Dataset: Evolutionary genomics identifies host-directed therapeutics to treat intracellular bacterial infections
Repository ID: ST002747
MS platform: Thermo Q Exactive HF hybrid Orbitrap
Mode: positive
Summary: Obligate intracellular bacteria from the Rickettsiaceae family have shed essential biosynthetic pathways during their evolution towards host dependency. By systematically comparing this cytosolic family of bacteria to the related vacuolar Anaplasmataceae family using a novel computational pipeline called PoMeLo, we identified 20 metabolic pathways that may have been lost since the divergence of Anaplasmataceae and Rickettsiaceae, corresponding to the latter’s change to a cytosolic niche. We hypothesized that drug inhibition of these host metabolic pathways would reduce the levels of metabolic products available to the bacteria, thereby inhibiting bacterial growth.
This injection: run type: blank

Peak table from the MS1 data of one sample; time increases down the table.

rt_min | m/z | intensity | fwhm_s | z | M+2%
9.15 | 88.0757 | 8.9e5 | 2 | - | -
9.15 | 107.9668 | 2.3e5 | 19 | - | -
9.16 | 196.1517 | 7.7e4 | 7 | - | -
9.17 | 214.0333 | 1.8e5 | 10 | - | -
9.17 | 214.1501 | 1.2e5 | 5 | - | -
9.18 | 132.1019 | 9.4e5 | 19 | - | -
9.18 | 196.1192 | 1.1e5 | 5 | - | -
9.18 | 105.1023 | 3.4e5 | 4 | - | -
9.18 | 197.1679 | 1.1e5 | 4 | - | -
9.18 | 214.0669 | 9.6e4 | 4 | - | -
9.20 | 214.1086 | 1.7e5 | 5 | - | -
9.21 | 93.0738 | 1.1e6 | 2 | - | -
9.21 | 102.1277 | 6.3e5 | 46 | - | -
9.21 | 236.9385 | 1.4e5 | 18 | - | -
9.21 | 303.8836 | 7.4e4 | 3 | - | -
9.22 | 214.0991 | 5.8e5 | 28 | - | -
9.24 | 238.9072 | 1.3e5 | 20 | - | -
9.24 | 211.9462 | 1.1e5 | 11 | - | -
9.24 | 306.8935 | 7.6e4 | 17 | - | -
9.24 | 254.1590 | 6.9e4 | 4 | - | -
9.24 | 174.9568 | 1.3e5 | 18 | - | -
9.24 | 196.1555 | 9.3e4 | 5 | - | -
9.25 | 214.1496 | 1.2e5 | 2 | - | -
9.26 | 95.0492 | 4.4e5 | 16 | - | -
9.27 | 199.9878 | 7.0e4 | 13 | - | -
9.27 | 116.0706 | 4.9e5 | 4 | - | -
9.27 | 196.2220 | 6.9e4 | 10 | - | -
9.28 | 190.9791 | 1.3e5 | 2 | - | -
9.28 | 114.1278 | 7.0e4 | 32 | - | -
9.28 | 250.9999 | 6.5e4 | 14 | - | -
9.29 | 139.9879 | 4.9e5 | 9 | 1 | -
9.29 | 226.0120 | 1.3e5 | 19 | - | -
9.29 | 120.1019 | 1.3e5 | 3 | - | -
9.29 | 64.0159 | 7.4e5 | 4 | - | -
9.29 | 90.0550 | 5.1e5 | 10 | - | -
9.29 | 196.1589 | 2.9e5 | 46 | - | -
9.29 | 197.1676 | 1.3e5 | 10 | - | -
9.29 | 134.0448 | 1.1e5 | 8 | - | -
9.29 | 196.1188 | 1.0e5 | 6 | - | -
9.29 | 303.8837 | 7.6e4 | 2 | - | -
9.29 | 244.1907 | 7.1e4 | 35 | - | -
9.30 | 157.1349 | 8.3e4 | 3 | - | -
9.31 | 77.0391 | 3.5e5 | 10 | - | -
9.31 | 214.1464 | 2.2e5 | 26 | - | -
9.31 | 105.0447 | 1.1e5 | 2 | - | -
9.32 | 140.9960 | 2.0e5 | 18 | - | -
9.32 | 214.0299 | 1.6e5 | 5 | - | -
9.32 | 160.9855 | 7.5e4 | 16 | - | -
9.32 | 138.9953 | 9.9e4 | 23 | - | -
9.32 | 111.0917 | 6.3e4 | 41 | - | -
9.33 | 196.1595 | 2.3e5 | 13 | - | -
9.33 | 196.1550 | 1.2e5 | 4 | - | -
9.33 | 235.1537 | 8.2e4 | 28 | - | -
9.33 | 196.1863 | 7.4e4 | 3 | - | -
9.34 | 64.0159 | 7.1e5 | 7 | - | -
9.34 | 285.1977 | 2.3e5 | 3 | - | -
9.34 | 201.9758 | 1.9e5 | 19 | - | -
9.34 | 141.9833 | 1.8e5 | 17 | - | -
9.34 | 226.1233 | 9.1e4 | 20 | - | -
9.34 | 188.9786 | 7.8e4 | 13 | - | -
9.34 | 107.0604 | 6.3e4 | 10 | - | -
9.34 | 142.9912 | 8.1e4 | 18 | - | -
9.35 | 95.0491 | 5.0e5 | 8 | - | -
9.36 | 143.9590 | 1.3e5 | 19 | - | -
9.36 | 172.9563 | 1.0e5 | 29 | - | -
9.36 | 203.9710 | 7.3e4 | 15 | - | -
9.37 | 139.9879 | 4.5e5 | 9 | - | -
9.37 | 196.1176 | 8.2e4 | 2 | - | -
9.38 | 214.1120 | 8.9e4 | 13 | - | -
9.38 | 236.9567 | 1.2e5 | 14 | - | -
9.38 | 199.9752 | 7.8e4 | 13 | - | -
9.39 | 214.9725 | 6.7e4 | 16 | - | -
9.40 | 214.1491 | 1.3e5 | 3 | - | -
9.41 | 197.1673 | 1.5e5 | 3 | - | -
9.41 | 111.0553 | 1.2e5 | 19 | - | -
9.41 | 112.0757 | 7.3e4 | 5 | - | -
9.41 | 114.0914 | 7.0e5 | 31 | - | -
9.41 | 142.9480 | 2.7e5 | 8 | - | -
9.41 | 170.0923 | 2.6e5 | 5 | - | -
9.41 | 90.9767 | 1.9e5 | 12 | - | -
9.41 | 234.9563 | 8.4e4 | 8 | - | -
9.41 | 209.9458 | 8.0e4 | 12 | - | -
9.42 | 196.2219 | 7.6e4 | 5 | - | -
9.43 | 93.0738 | 1.0e6 | 20 | - | -
9.43 | 214.0669 | 9.6e4 | 4 | - | -
9.43 | 164.9299 | 1.1e5 | 9 | - | -
9.44 | 61.0762 | 6.3e5 | 6 | - | -
9.44 | 159.9691 | 6.5e4 | 8 | - | -
9.45 | 77.0390 | 3.3e5 | 7 | - | -
9.45 | 214.1052 | 2.3e5 | 40 | - | -
9.46 | 69.0448 | 8.0e4 | 14 | - | -
9.47 | 90.0550 | 4.7e5 | 12 | - | -
9.47 | 186.1343 | 1.1e5 | 4 | - | -
9.47 | 286.0832 | 1.0e5 | 4 | - | -
9.48 | 180.1503 | 9.6e5 | 4 | - | -
9.48 | 123.1145 | 6.5e5 | 3 | - | -
9.48 | 165.1363 | 4.5e5 | 3 | - | -
9.48 | 136.1352 | 1.4e5 | 3 | - | -
9.48 | 122.1083 | 1.1e5 | 3 | - | -
9.48 | 281.0801 | 1.0e5 | 4 | - | -
